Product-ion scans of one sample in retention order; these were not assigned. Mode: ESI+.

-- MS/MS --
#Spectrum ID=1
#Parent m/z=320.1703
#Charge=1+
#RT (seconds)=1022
293.0867 / 999
100.0499 / 889
128.9426 / 858
200.8976 / 548
101.0504 / 421
202.9242 / 366
145.0132 / 251
220.9049 / 158
212.8622 / 135
307.3798 / 128
112.8940 / 127
291.9898 / 94
151.0694 / 85
315.3536 / 78
133.0928 / 75
212.8983 / 75
304.0782 / 75
170.9053 / 73
271.3090 / 73
153.9058 / 73
277.1961 / 73
291.2957 / 73

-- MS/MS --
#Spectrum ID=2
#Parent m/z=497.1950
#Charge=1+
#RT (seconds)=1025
334.1402 / 999
211.0702 / 526
105.0731 / 499
333.1395 / 490
322.0967 / 394
305.0612 / 358
100.0954 / 354
351.0673 / 211
431.1452 / 186
384.7605 / 179
224.8259 / 148
110.1049 / 148
429.2543 / 130
313.1566 / 130
335.1201 / 125
333.1895 / 120
322.2480 / 101
334.0466 / 93
319.0188 / 83
284.1143 / 80
226.8229 / 76
111.9189 / 74
384.8642 / 74
173.9402 / 70
226.8402 / 66
228.0489 / 65
373.6826 / 65
242.9016 / 65

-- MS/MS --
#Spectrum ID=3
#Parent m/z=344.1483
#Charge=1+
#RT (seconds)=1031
166.0985 / 999
230.0781 / 489
259.1233 / 462
255.1229 / 396
299.1112 / 361
217.1096 / 315
233.1027 / 293
213.0774 / 284
123.0070 / 262
136.0486 / 219
300.1177 / 203
216.0727 / 193
187.0677 / 191
149.0380 / 168
227.0942 / 165
188.0462 / 160
225.0817 / 157
229.0694 / 151
226.0751 / 149
175.0743 / 140
284.1282 / 140
203.0823 / 133
106.0515 / 133
162.0676 / 131
132.0608 / 128
190.0824 / 127
204.0569 / 122
215.0875 / 119

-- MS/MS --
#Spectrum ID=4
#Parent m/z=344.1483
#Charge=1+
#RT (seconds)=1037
166.0952 / 999
202.0883 / 551
299.1134 / 465
259.1175 / 374
186.0683 / 351
172.0518 / 332
243.0849 / 320
231.1179 / 318
158.0654 / 310
136.0512 / 310
227.0941 / 299
215.0847 / 288
148.0790 / 264
241.0790 / 246
233.0984 / 243
185.0753 / 237
230.0832 / 212
255.1130 / 187
133.0444 / 187
188.0496 / 171
271.1113 / 164
243.1242 / 162
284.1249 / 162
240.1061 / 160
212.0653 / 158
228.0944 / 157
137.0548 / 154
156.0619 / 151

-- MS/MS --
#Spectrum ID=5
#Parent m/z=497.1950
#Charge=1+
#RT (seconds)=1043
139.0812 / 999
333.1763 / 752
127.9535 / 660
393.8288 / 622
335.1267 / 561
244.2177 / 465
327.3235 / 260
363.1456 / 253
450.6719 / 242
346.8627 / 212
186.0054 / 208
334.1498 / 206
125.9727 / 205
336.1859 / 203
390.4094 / 203
328.3755 / 190
374.7560 / 182
211.2367 / 181
458.6822 / 180
287.3231 / 178
387.3558 / 168
494.7799 / 168
202.0878 / 163
309.2563 / 161
228.7586 / 158
473.5377 / 156
118.1190 / 154
462.0608 / 154

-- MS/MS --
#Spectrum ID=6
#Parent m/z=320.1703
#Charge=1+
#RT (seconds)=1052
100.0470 / 999
125.0542 / 223
220.9163 / 221
202.9049 / 106
213.0924 / 92
162.0569 / 90
188.9178 / 84
184.8860 / 82
112.9610 / 70
112.8973 / 64
231.8491 / 60
279.0273 / 57
194.8689 / 54
244.9930 / 53
125.0955 / 43
171.0668 / 38
100.1150 / 38
135.8893 / 35
150.1646 / 34
105.0632 / 32
157.9021 / 30
101.9238 / 30

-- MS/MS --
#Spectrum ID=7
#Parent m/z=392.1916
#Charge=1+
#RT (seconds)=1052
100.0468 / 999
131.0883 / 346
111.0393 / 322
117.0541 / 188
258.1538 / 159
177.1269 / 152
169.1071 / 137
190.0455 / 118
244.8797 / 107
241.0808 / 105
129.0757 / 91
232.8633 / 86
257.8320 / 80
327.6573 / 70
101.9177 / 67
193.0715 / 62
177.1771 / 59
141.0621 / 57
247.1032 / 56
224.8534 / 51
166.1050 / 41
308.0188 / 37
254.8371 / 36
102.1262 / 36
280.9059 / 36
220.7512 / 31
284.9581 / 31
292.8415 / 31

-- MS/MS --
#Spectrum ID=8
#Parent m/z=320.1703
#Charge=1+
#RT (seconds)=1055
100.0463 / 999
202.9046 / 484
128.9428 / 194
215.8651 / 190
109.0610 / 179
100.9024 / 175
195.0592 / 134
125.0615 / 133
119.0811 / 103
184.8963 / 97
156.9621 / 92
100.8569 / 88
256.8410 / 87
304.2204 / 67
105.0690 / 65
182.8964 / 60
257.1279 / 55
183.1026 / 48
157.0249 / 46
100.1179 / 43
253.2338 / 37
257.9745 / 37
233.2631 / 34
290.0757 / 32
212.1946 / 32
302.7595 / 32
201.9966 / 32

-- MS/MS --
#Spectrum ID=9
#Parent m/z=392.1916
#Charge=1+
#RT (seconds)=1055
100.0472 / 999
274.8328 / 255
255.8392 / 147
157.9541 / 140
234.9459 / 110
268.0664 / 110
101.0553 / 107
109.1053 / 98
198.8861 / 89
240.8457 / 68
211.1263 / 63
215.8717 / 58
175.0276 / 54
234.0835 / 52
354.9507 / 51
298.9558 / 47
299.6993 / 42
247.2030 / 42
248.9025 / 40
262.2856 / 38
337.9299 / 37
247.1753 / 37
208.1697 / 33
101.8604 / 32
234.7452 / 31
127.1447 / 31
307.8506 / 31

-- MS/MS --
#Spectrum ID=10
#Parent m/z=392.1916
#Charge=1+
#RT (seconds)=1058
108.0388 / 999
100.0469 / 850
101.0415 / 380
269.7962 / 343
190.8393 / 274
180.9070 / 269
240.8594 / 250
105.0651 / 243
129.0217 / 228
160.9235 / 225
215.8671 / 179
145.1025 / 166
232.8683 / 156
220.9231 / 91
303.0412 / 62
352.8550 / 59
365.1447 / 58
178.0277 / 58
100.9380 / 57
112.0885 / 51
305.1547 / 50

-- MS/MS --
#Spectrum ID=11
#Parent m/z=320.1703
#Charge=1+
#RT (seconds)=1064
100.0488 / 999
101.0426 / 407
107.0067 / 385
207.0692 / 203
155.0804 / 180
125.0639 / 178
111.0418 / 155
140.9265 / 143
124.9392 / 117
104.9923 / 84
109.1001 / 78
198.9376 / 71
186.9199 / 71
203.9155 / 68
229.2512 / 63
286.7764 / 60
207.1464 / 54

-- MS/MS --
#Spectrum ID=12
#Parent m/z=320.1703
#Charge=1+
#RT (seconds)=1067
100.0478 / 999
202.9060 / 827
109.0290 / 533
152.8980 / 449
131.0101 / 289
171.0675 / 191
172.8719 / 188
116.1570 / 175
148.8452 / 166
116.1304 / 161
189.0920 / 108
171.0945 / 99
224.9034 / 91
106.0928 / 84
205.0673 / 81
126.0566 / 65
167.8062 / 64
125.0504 / 63
114.0533 / 57
196.2515 / 57
223.2488 / 57
131.0537 / 55
315.8163 / 54
220.9557 / 54
228.0705 / 49
162.1595 / 46

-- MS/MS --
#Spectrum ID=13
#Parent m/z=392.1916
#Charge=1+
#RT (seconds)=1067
100.0467 / 999
101.0502 / 438
126.0551 / 319
271.7994 / 312
110.0466 / 264
198.0623 / 210
170.9444 / 186
302.0634 / 122
214.8611 / 118
334.8233 / 108
164.0818 / 102
130.9606 / 89
183.8659 / 83
386.8079 / 78
273.7319 / 78
110.0921 / 74
254.8441 / 68
303.7926 / 65
140.9175 / 60
149.1413 / 54
207.0807 / 54
157.9509 / 39
305.8752 / 39
218.1819 / 35
226.8914 / 35
161.0910 / 31

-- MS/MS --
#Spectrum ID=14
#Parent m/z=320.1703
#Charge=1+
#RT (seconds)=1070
100.0469 / 999
202.9026 / 519
153.9087 / 414
124.9285 / 274
233.0998 / 233
153.0354 / 183
216.9258 / 170
274.8382 / 170
140.9217 / 143
100.1291 / 129
133.0289 / 115
145.0360 / 109
214.8527 / 106
107.0856 / 105
102.9377 / 105
160.9095 / 99
276.1199 / 72
274.9040 / 64
317.6883 / 58
203.7986 / 56
153.0909 / 54
197.9168 / 48
117.9884 / 48
182.9187 / 48
236.9431 / 48
177.2190 / 48
240.0816 / 48
229.0571 / 43

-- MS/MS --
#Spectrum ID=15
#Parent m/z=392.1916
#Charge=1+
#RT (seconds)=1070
100.0446 / 999
101.0518 / 402
204.0927 / 329
230.9074 / 273
201.8999 / 216
224.8695 / 209
270.8208 / 166
207.0923 / 163
173.0300 / 139
203.0883 / 114
288.8448 / 98
136.9374 / 95
135.0975 / 78
260.8392 / 64
108.9850 / 64
232.8573 / 59
315.1449 / 57
215.8619 / 51
207.8516 / 47
247.1529 / 41
102.9424 / 38
173.1051 / 38
100.9380 / 38
284.0526 / 38
176.1701 / 34
201.8270 / 34
109.0318 / 33
350.8606 / 33

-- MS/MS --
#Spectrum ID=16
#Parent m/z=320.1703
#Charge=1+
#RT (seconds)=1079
202.9108 / 999
100.0478 / 873
130.9920 / 384
159.8983 / 361
134.9587 / 245
142.8813 / 244
114.9457 / 192
113.9675 / 187
160.9105 / 184
116.9218 / 180
144.9083 / 169
150.9579 / 116
100.9288 / 110
125.0582 / 107
138.9336 / 90
202.9794 / 86
152.9077 / 84
126.9322 / 79
113.9920 / 75
188.8703 / 59
201.9146 / 59
133.0737 / 54
144.9485 / 54
123.0807 / 45
258.9155 / 44
151.8108 / 42
263.9669 / 38
288.1290 / 37

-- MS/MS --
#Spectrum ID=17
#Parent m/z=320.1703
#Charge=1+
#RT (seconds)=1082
100.0464 / 999
185.9083 / 432
125.0553 / 407
184.8996 / 279
222.8127 / 275
173.1221 / 260
202.9092 / 248
101.0415 / 243
140.9944 / 179
148.9135 / 121
159.1042 / 109
128.9451 / 99
175.1084 / 90
210.8696 / 90
164.9727 / 77
145.0337 / 75
200.9284 / 51
100.1344 / 45
175.1379 / 40
151.1557 / 40
153.9662 / 38
310.1752 / 35
133.8901 / 32
289.7463 / 32
187.0295 / 30

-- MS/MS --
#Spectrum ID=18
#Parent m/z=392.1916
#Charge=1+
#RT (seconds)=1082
100.0488 / 999
231.8475 / 254
232.8619 / 245
244.9046 / 191
237.0110 / 181
187.1032 / 179
106.9462 / 148
150.1281 / 130
230.9684 / 127
212.8693 / 124
182.0943 / 115
237.0570 / 111
113.0761 / 109
215.8681 / 71
303.2975 / 68
243.0058 / 57
184.9231 / 56
256.8276 / 49
186.8906 / 45
260.7404 / 39
121.0788 / 38
126.0948 / 37
181.0190 / 37
362.7202 / 32
361.6962 / 31
242.2685 / 31
366.8752 / 31

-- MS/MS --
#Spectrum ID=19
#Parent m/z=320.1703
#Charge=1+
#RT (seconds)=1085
202.9125 / 999
125.0592 / 838
100.0451 / 815
140.9463 / 655
167.0197 / 525
119.0849 / 473
152.9125 / 367
112.8937 / 316
134.9510 / 288
183.0840 / 205
138.0573 / 165
188.9039 / 155
248.0362 / 94
152.0405 / 88
206.8829 / 78
182.9334 / 77
156.8438 / 71
130.9017 / 67
155.0355 / 59
298.0169 / 58
179.9116 / 58
152.9839 / 58
106.9487 / 58
120.0337 / 54
125.1100 / 52
181.0383 / 52
300.2793 / 52
202.9741 / 50

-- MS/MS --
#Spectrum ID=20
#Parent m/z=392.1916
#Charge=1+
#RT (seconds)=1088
100.0475 / 999
214.8501 / 568
109.0621 / 395
232.8683 / 315
292.8549 / 247
191.9874 / 210
227.8596 / 209
256.8200 / 153
117.0628 / 139
214.7959 / 130
254.8820 / 124
146.9266 / 122
217.0975 / 116
284.0032 / 115
241.0760 / 113
101.0485 / 110
215.8712 / 87
265.2240 / 80
297.3048 / 72
308.0216 / 70
303.8308 / 66
217.1304 / 65
189.8900 / 61
100.1172 / 53
185.0384 / 53
186.2318 / 52
285.1778 / 49

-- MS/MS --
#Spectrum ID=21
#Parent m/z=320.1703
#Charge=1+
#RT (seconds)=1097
100.0472 / 999
125.0539 / 881
202.9061 / 500
157.9968 / 435
306.1990 / 363
140.9085 / 345
174.9595 / 333
149.0511 / 305
101.0459 / 248
115.9521 / 202
107.0506 / 172
188.1090 / 121
141.0005 / 91
124.1121 / 87
188.1435 / 85
200.9048 / 81
100.9311 / 80
220.9174 / 77
100.0954 / 65
188.1821 / 63
149.1003 / 63
264.8880 / 55
220.9630 / 52
115.0515 / 52
224.1248 / 51
125.1114 / 49
261.9700 / 46
115.0697 / 46

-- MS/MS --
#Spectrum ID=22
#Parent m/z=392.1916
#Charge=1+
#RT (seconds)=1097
100.0482 / 999
318.7871 / 344
172.9344 / 249
276.9014 / 233
162.9012 / 188
143.9795 / 182
128.9596 / 178
127.9632 / 177
125.0628 / 145
292.8268 / 145
231.1893 / 121
175.1162 / 106
101.0529 / 105
202.9059 / 82
101.9701 / 80
100.9848 / 74
302.8657 / 70
171.0790 / 65
115.0144 / 58
300.8592 / 57
248.1128 / 56
266.9515 / 56
100.1184 / 52
240.8520 / 52
112.9888 / 50
125.0954 / 49
129.1212 / 41
223.7555 / 41

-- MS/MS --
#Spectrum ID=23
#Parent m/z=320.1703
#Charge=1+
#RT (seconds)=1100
100.0487 / 999
125.0568 / 685
202.9051 / 502
131.0952 / 372
171.0638 / 325
116.8674 / 304
220.9179 / 249
126.0050 / 204
256.8342 / 195
201.1580 / 141
176.9042 / 132
260.8589 / 131
125.1195 / 114
131.1396 / 112
186.9135 / 109
227.8388 / 88
185.8258 / 84
181.0980 / 68
160.0233 / 65
107.1381 / 57
210.1479 / 57
156.9032 / 56
306.2657 / 56
128.9390 / 55
132.9149 / 55

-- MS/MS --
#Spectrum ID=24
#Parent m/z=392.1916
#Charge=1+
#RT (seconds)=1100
100.0476 / 999
180.9375 / 510
188.0402 / 457
175.0019 / 312
303.7903 / 282
247.8624 / 274
258.8523 / 264
305.7794 / 251
292.8207 / 248
197.0854 / 229
162.0660 / 217
214.9322 / 212
152.1116 / 163
168.0220 / 157
293.1179 / 153
286.7800 / 142
206.9581 / 140
100.0069 / 124
168.8952 / 115
214.9761 / 83
231.8535 / 68
280.2859 / 67
202.0039 / 64
232.8655 / 59
205.0198 / 56
181.0036 / 56
354.8378 / 50
237.0491 / 49

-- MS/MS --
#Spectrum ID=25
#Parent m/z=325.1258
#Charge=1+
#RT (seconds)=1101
220.9194 / 999
202.9134 / 492
164.9434 / 488
303.1153 / 380
208.1031 / 375
148.8997 / 315
148.1105 / 291
277.0552 / 268
231.8688 / 235
209.0349 / 230
208.1343 / 150
150.9532 / 141
178.9236 / 131
158.8826 / 119
176.9197 / 108
105.0724 / 100
203.0189 / 91
153.0283 / 87
269.2033 / 81
188.0874 / 78
102.9784 / 76
110.8917 / 75
238.2667 / 75
274.7826 / 68
318.0175 / 65
107.0547 / 59
188.1337 / 56
279.7563 / 54

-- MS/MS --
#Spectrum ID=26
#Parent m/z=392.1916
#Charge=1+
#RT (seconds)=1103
100.0481 / 999
125.8610 / 200
174.0890 / 186
146.9290 / 109
134.0957 / 99
222.9625 / 76
214.8607 / 76
211.0662 / 64
173.0456 / 52
285.1053 / 47
242.1018 / 39
240.0914 / 39
337.7527 / 36
262.8901 / 36
341.8642 / 35
366.3490 / 35
374.8891 / 32
161.0042 / 31
291.1589 / 31
101.0415 / 30
314.3226 / 30

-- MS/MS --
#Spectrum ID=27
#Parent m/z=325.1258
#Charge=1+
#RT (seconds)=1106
103.0482 / 999
202.9075 / 819
220.9216 / 504
127.0867 / 308
220.8818 / 199
189.9243 / 192
200.9240 / 177
203.1801 / 137
117.0764 / 121
245.8717 / 93
127.1166 / 84
210.2154 / 76
203.2478 / 68
232.7852 / 67
261.9803 / 66
234.8812 / 63
267.3073 / 57
252.1508 / 57
293.7611 / 56
182.1221 / 56
117.9325 / 56
119.0979 / 56
303.9260 / 56
304.1655 / 56

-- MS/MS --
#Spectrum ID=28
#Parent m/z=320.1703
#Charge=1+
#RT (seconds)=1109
100.0475 / 999
113.0578 / 333
159.8933 / 210
202.9073 / 142
117.0717 / 102
164.8732 / 100
140.9169 / 90
162.8278 / 89
101.0531 / 66
184.8918 / 60
175.0475 / 57
100.0920 / 50
213.1912 / 48
104.0617 / 42
126.0639 / 40
159.9311 / 40
228.8873 / 40
115.0553 / 37
176.8844 / 35

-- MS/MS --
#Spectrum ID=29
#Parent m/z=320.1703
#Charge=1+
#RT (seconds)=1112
100.0464 / 999
202.9021 / 748
216.8785 / 522
182.9303 / 437
210.1267 / 414
220.9194 / 366
204.9170 / 321
240.8922 / 279
116.9586 / 256
161.1219 / 230
236.9258 / 204
184.8983 / 128
168.9196 / 123
153.0476 / 121
142.9086 / 106
221.1080 / 98
240.9427 / 75
153.0074 / 70
210.1743 / 68
103.9514 / 62
290.2463 / 62
136.9311 / 53
182.0371 / 53
127.9413 / 49
187.0233 / 49

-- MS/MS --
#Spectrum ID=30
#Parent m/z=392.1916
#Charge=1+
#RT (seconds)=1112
100.0464 / 999
135.0978 / 300
274.8309 / 225
292.8363 / 208
228.8742 / 198
194.8937 / 163
111.0429 / 142
272.8390 / 141
146.9351 / 129
117.0430 / 129
123.0817 / 127
281.9652 / 123
233.1051 / 117
235.0165 / 116
101.8942 / 111
141.0348 / 98
379.1246 / 96
123.0989 / 95
184.8945 / 94
221.1033 / 91
332.1858 / 91
161.0594 / 91
100.1064 / 87
102.9605 / 84
125.0677 / 71
135.1413 / 66
228.9229 / 58
137.8860 / 52

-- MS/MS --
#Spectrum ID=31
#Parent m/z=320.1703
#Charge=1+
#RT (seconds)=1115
202.9007 / 999
125.0592 / 718
100.0534 / 492
130.0687 / 363
172.9371 / 338
121.0996 / 334
103.0739 / 270
171.0653 / 204
116.9612 / 199
134.8949 / 197
244.8916 / 172
129.0732 / 131
135.0993 / 131
140.9153 / 131
176.9069 / 118
168.0807 / 88
129.1125 / 82
262.8853 / 80
202.8007 / 71
148.1012 / 70
187.8911 / 69
206.8421 / 61
156.9747 / 60
281.2136 / 60
122.9824 / 59

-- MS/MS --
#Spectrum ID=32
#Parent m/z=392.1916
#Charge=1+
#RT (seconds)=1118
100.0482 / 999
227.1154 / 295
295.1560 / 228
352.2494 / 227
204.9547 / 206
128.0069 / 175
188.9196 / 169
130.0442 / 161
332.1747 / 161
149.0521 / 136
289.8474 / 125
286.7829 / 122
173.0618 / 110
289.9178 / 84
292.8492 / 84
187.0699 / 76
145.8974 / 62
177.8215 / 61
331.9402 / 48
355.4203 / 47
185.8880 / 47
296.8388 / 46
129.1599 / 46
136.8708 / 45
344.9542 / 45
315.3485 / 45

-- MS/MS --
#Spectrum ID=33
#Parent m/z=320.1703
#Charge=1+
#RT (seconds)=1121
100.0464 / 999
202.9082 / 207
171.0728 / 198
187.0696 / 194
148.0765 / 183
117.9353 / 127
134.9152 / 122
194.9236 / 72
140.9531 / 60
185.9116 / 38
256.2213 / 38
119.0775 / 30

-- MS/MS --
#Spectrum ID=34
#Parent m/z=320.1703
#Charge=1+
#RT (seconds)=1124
100.0484 / 999
150.0034 / 167
172.8926 / 165
125.0634 / 134
145.0136 / 118
147.0052 / 111
108.0833 / 108
153.0295 / 88
182.9267 / 62
147.8639 / 60
139.1139 / 53
100.1258 / 52
283.7102 / 51
182.9651 / 44
127.0357 / 41
101.0435 / 41

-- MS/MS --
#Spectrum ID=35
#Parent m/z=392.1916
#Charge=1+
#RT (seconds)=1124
100.0471 / 999
170.8580 / 302
136.9297 / 274
171.0753 / 265
189.9775 / 196
216.9118 / 188
218.8484 / 143
152.9083 / 132
205.0612 / 121
107.0814 / 119
309.1354 / 107
207.1132 / 95
353.8867 / 79
146.0133 / 77
284.8223 / 66
101.1271 / 59
276.8609 / 54
218.9460 / 49
171.1411 / 39
152.9430 / 37
271.1184 / 37
175.9258 / 36
269.0805 / 31
289.8516 / 30

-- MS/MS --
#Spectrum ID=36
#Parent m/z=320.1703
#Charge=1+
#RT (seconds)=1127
100.0444 / 999
150.8317 / 198
184.9017 / 125
220.9216 / 112
123.9587 / 109
160.0921 / 90
123.0101 / 82
101.0480 / 70
202.9088 / 64
267.0328 / 50
311.6900 / 38
201.9228 / 38
142.9182 / 37
158.8682 / 34
118.9669 / 33
234.9470 / 33
305.1647 / 32

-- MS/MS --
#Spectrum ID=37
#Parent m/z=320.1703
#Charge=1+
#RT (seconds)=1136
100.0489 / 999
101.0493 / 434
220.9155 / 424
162.9497 / 349
100.9383 / 303
184.9003 / 265
228.0907 / 196
175.8936 / 184
171.0652 / 175
124.9360 / 173
158.8816 / 142
162.8218 / 129
206.8979 / 102
172.0307 / 95
130.8879 / 82
175.9447 / 78
122.0966 / 67
100.8820 / 58
220.9650 / 56
161.0585 / 48
184.9917 / 47
164.9649 / 43
175.8044 / 41

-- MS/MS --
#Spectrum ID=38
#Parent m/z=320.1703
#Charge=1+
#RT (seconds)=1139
100.0461 / 999
202.9123 / 443
186.9020 / 317
197.8408 / 283
169.0993 / 247
171.0232 / 225
101.0485 / 224
159.8854 / 190
118.9168 / 181
230.8956 / 166
220.9216 / 165
160.9029 / 157
182.9036 / 133
116.0702 / 109
197.8907 / 109
134.9020 / 85
294.7857 / 76
203.1182 / 75
310.2127 / 70
101.0859 / 67
220.9667 / 63
106.1097 / 58
162.0573 / 58
179.0986 / 58
244.8523 / 53
152.9027 / 53
171.0622 / 50

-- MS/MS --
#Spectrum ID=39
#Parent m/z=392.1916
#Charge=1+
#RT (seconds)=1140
100.0479 / 999
216.0479 / 415
267.1281 / 263
203.9021 / 220
274.8213 / 206
111.9852 / 205
171.0607 / 196
267.0281 / 196
125.0654 / 159
133.1001 / 133
218.0676 / 129
189.0511 / 123
226.1371 / 84
156.8780 / 83
199.8872 / 77
272.8118 / 72
198.1417 / 67
253.1679 / 62
138.9234 / 59
177.0019 / 59
129.0287 / 57
200.9056 / 47
291.3446 / 46
288.8228 / 46
227.1809 / 44
131.0073 / 43
367.9998 / 40
288.8557 / 37

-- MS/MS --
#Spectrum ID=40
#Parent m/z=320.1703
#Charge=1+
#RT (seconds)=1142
100.0462 / 999
125.0556 / 307
106.0702 / 266
202.9004 / 256
123.0762 / 210
269.8359 / 182
136.9277 / 133
274.8375 / 125
174.0920 / 113
190.9605 / 111
190.0648 / 97
171.1110 / 95
100.1136 / 92
220.9220 / 91
256.8300 / 84
176.9134 / 72
184.8909 / 69
260.8550 / 68
140.9509 / 67
159.9102 / 58
191.8714 / 49
143.0758 / 47
168.9059 / 47
140.9672 / 46
174.9230 / 38
143.0940 / 38
116.9563 / 35
145.1112 / 35

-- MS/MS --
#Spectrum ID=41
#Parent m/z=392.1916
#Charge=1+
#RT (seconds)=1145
100.0487 / 999
121.0668 / 397
162.9134 / 331
311.0496 / 319
106.0727 / 312
216.0663 / 288
242.8868 / 284
310.8923 / 238
284.1092 / 177
125.0602 / 158
256.8246 / 157
287.8710 / 136
100.0958 / 130
225.8089 / 93
198.8854 / 81
128.9369 / 76
308.8961 / 61
182.9323 / 55
100.9161 / 48
180.1651 / 48
357.4194 / 47
168.1217 / 44
215.8372 / 41
349.1667 / 41
349.7981 / 41
231.9731 / 41
327.0558 / 36

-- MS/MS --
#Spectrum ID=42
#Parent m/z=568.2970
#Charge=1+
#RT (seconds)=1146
100.0494 / 999
125.0591 / 295
283.0765 / 224
118.0846 / 209
195.1136 / 197
272.1313 / 159
263.1355 / 133
360.0630 / 115
509.8849 / 108
283.1454 / 86
466.7612 / 79
297.8298 / 72
171.0573 / 69
551.7543 / 66
367.0804 / 58
253.1437 / 57
448.9638 / 57
512.5826 / 51
473.8371 / 50
403.0689 / 50
316.3433 / 45
490.3082 / 45
288.2162 / 43
164.0676 / 43
271.0262 / 43
206.1015 / 43
272.1896 / 43
121.9611 / 38

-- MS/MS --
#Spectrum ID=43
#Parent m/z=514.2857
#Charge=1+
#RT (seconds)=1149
117.0590 / 999
273.0099 / 239
409.2039 / 225
240.1707 / 196
101.0663 / 160
167.0323 / 136
359.1124 / 117
317.2288 / 116
195.0843 / 80
329.8443 / 80
216.0454 / 73
243.0979 / 69
141.9242 / 66
452.3009 / 61
215.1148 / 58
100.1347 / 53
422.8511 / 52
366.7413 / 51
237.1854 / 48
142.0423 / 45
345.7863 / 45
404.3652 / 44
441.0421 / 44
508.6792 / 40
361.0922 / 39
185.0995 / 39
428.7245 / 38
331.9171 / 36

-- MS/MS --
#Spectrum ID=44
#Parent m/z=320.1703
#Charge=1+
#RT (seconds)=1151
100.0484 / 999
202.9121 / 669
144.9125 / 424
162.0668 / 378
171.0675 / 166
125.0536 / 142
276.1660 / 132
220.9339 / 124
169.0581 / 122
130.9884 / 93
234.8067 / 88
144.8664 / 87
169.0828 / 70
100.0900 / 57
165.0663 / 54
219.1171 / 51
236.9783 / 47
101.0417 / 47
219.0185 / 41
153.1185 / 39
183.8023 / 39
220.8876 / 39

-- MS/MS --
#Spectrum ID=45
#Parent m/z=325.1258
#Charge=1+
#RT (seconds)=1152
202.9052 / 999
160.8644 / 379
111.9812 / 316
140.9153 / 302
246.8781 / 266
176.8947 / 239
178.8869 / 215
184.8912 / 209
215.8654 / 163
232.8808 / 133
234.8575 / 124
316.8207 / 124
203.0742 / 82
101.0276 / 78
163.0361 / 77
180.2345 / 59
104.8466 / 51
267.2697 / 49
268.0095 / 49
111.0615 / 49
205.0195 / 49
104.0782 / 48
142.8278 / 47

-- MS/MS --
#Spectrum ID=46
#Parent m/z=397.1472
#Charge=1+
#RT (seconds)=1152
126.8649 / 999
253.1103 / 579
299.0333 / 362
260.9169 / 360
154.0925 / 341
232.8681 / 329
244.8545 / 235
149.0988 / 220
259.9244 / 211
205.0995 / 207
179.0733 / 189
261.1035 / 188
260.8201 / 177
292.8551 / 170
276.8213 / 143
232.9066 / 109
144.9290 / 109
299.0849 / 101
265.1681 / 76
221.9968 / 70
179.2289 / 65
335.9288 / 60
262.1177 / 56
172.0673 / 55
237.0752 / 55
259.9642 / 55
126.9359 / 55
123.0789 / 54

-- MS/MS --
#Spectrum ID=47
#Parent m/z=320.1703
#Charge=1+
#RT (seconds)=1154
100.0472 / 999
203.9070 / 116
129.0729 / 106
242.9327 / 97
106.0827 / 92
101.0456 / 43
121.9518 / 35
100.1135 / 34
155.9791 / 34
120.9530 / 32

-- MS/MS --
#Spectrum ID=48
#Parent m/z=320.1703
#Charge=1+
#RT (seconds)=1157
100.0466 / 999
125.0664 / 994
214.8519 / 618
159.9016 / 575
176.8822 / 468
276.8329 / 387
202.9017 / 297
162.9091 / 270
101.0537 / 248
160.9027 / 161
205.0451 / 160
140.9197 / 159
276.1504 / 124
277.1451 / 123
193.0506 / 119
174.1207 / 112
236.0980 / 109
133.0672 / 109
296.2375 / 102
296.7437 / 92
184.9100 / 84
159.0636 / 81
244.7251 / 70
181.8595 / 70
302.9686 / 69
160.9678 / 63
259.3188 / 62
201.1343 / 60

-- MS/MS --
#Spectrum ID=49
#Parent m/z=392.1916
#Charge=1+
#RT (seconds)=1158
100.0440 / 999
152.0612 / 289
136.9281 / 236
159.8800 / 198
127.0764 / 190
359.1341 / 112
108.0879 / 104
198.8344 / 88
157.9221 / 87
274.8138 / 83
270.9157 / 83
336.7693 / 79
196.9291 / 71
136.0619 / 71
376.8695 / 55
228.0551 / 45
270.9721 / 40
320.8311 / 38
279.0674 / 38
153.1112 / 34
170.8457 / 34
191.7961 / 34
284.8905 / 33
100.1115 / 33
127.1189 / 33

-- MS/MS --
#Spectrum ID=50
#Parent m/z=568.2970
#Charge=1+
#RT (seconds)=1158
100.0448 / 999
479.1216 / 208
322.8708 / 208
171.0613 / 202
266.8547 / 184
482.2742 / 162
145.0205 / 158
134.0625 / 124
486.1922 / 123
352.2505 / 114
115.0365 / 100
465.8586 / 81
145.0594 / 77
103.0977 / 72
125.0598 / 72
161.0872 / 64
212.1696 / 55
398.1380 / 50
266.2972 / 49
323.8424 / 48
327.7793 / 48
545.6393 / 48
474.4791 / 45
254.8578 / 42
466.9218 / 42
530.0538 / 42
442.4678 / 38
346.2755 / 37

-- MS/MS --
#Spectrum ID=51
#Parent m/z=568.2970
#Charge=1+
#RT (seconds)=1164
100.0470 / 999
318.8494 / 840
237.0748 / 836
127.0395 / 697
242.0322 / 659
113.0547 / 483
353.8260 / 320
449.0974 / 318
164.9173 / 310
416.7544 / 297
239.0928 / 275
260.8961 / 254
426.1181 / 241
466.1750 / 224
467.2222 / 200
233.0918 / 198
101.0465 / 154
422.8225 / 149
227.1345 / 132
416.8004 / 132
178.0509 / 101
164.9631 / 99
353.8704 / 95
228.0947 / 89
465.1854 / 84
125.0807 / 79
319.0085 / 77
514.3953 / 77

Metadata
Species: Homo sapiens
MS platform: 6530 QTOF
Sample: time: 3 h
Data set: sildenafil human invitro metabolites as time
MassIVE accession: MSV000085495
